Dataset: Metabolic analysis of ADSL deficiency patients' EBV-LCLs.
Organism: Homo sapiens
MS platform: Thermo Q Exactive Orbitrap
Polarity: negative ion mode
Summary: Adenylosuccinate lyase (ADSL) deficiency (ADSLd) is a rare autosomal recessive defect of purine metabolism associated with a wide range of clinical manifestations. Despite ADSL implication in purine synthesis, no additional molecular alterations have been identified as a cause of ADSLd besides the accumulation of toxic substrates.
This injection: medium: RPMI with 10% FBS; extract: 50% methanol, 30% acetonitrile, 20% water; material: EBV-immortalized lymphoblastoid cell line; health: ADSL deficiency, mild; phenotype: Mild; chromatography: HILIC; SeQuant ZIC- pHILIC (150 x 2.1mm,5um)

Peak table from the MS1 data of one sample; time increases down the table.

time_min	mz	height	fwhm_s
18.38	404.826	2.8e5	13
18.38	142.051	1.6e5	287
18.38	426.810	1.4e5	8
18.38	384.816	1.3e5	8
18.38	488.809	9.9e4	15
18.38	570.728	6.8e4	11
18.38	450.789	6.8e4	8
18.38	406.825	6.5e4	9
18.38	466.763	6.4e4	9
18.38	196.932	5.9e4	8
18.38	112.962	5.0e4	15
18.38	111.009	4.4e4	17
18.38	390.851	4.3e4	8
18.40	282.888	4.7e5	14
18.40	100.965	3.1e5	8
18.40	140.940	2.4e5	19
18.40	464.764	2.4e5	12
18.40	238.898	2.2e5	13
18.40	382.844	1.5e5	12
18.40	134.926	9.0e4	17
18.40	360.827	9.0e4	20
18.40	548.746	8.7e4	17
18.40	198.963	7.6e4	14
18.40	143.035	7.4e4	10
18.40	284.886	7.3e4	17
18.40	564.720	6.9e4	14
18.40	71.014	5.9e4	23
18.40	294.855	4.8e4	12
18.40	280.983	4.2e4	14
18.42	123.981	2.2e5	13
18.42	398.792	2.1e5	13
18.42	119.002	1.9e5	14
18.42	322.842	1.9e5	12
18.42	254.872	1.8e5	10
18.42	262.904	1.1e5	13
18.42	196.926	9.9e4	12
18.42	196.906	9.7e4	14
18.42	182.910	8.8e4	10
18.42	222.903	8.6e4	12
18.42	422.799	6.8e4	9
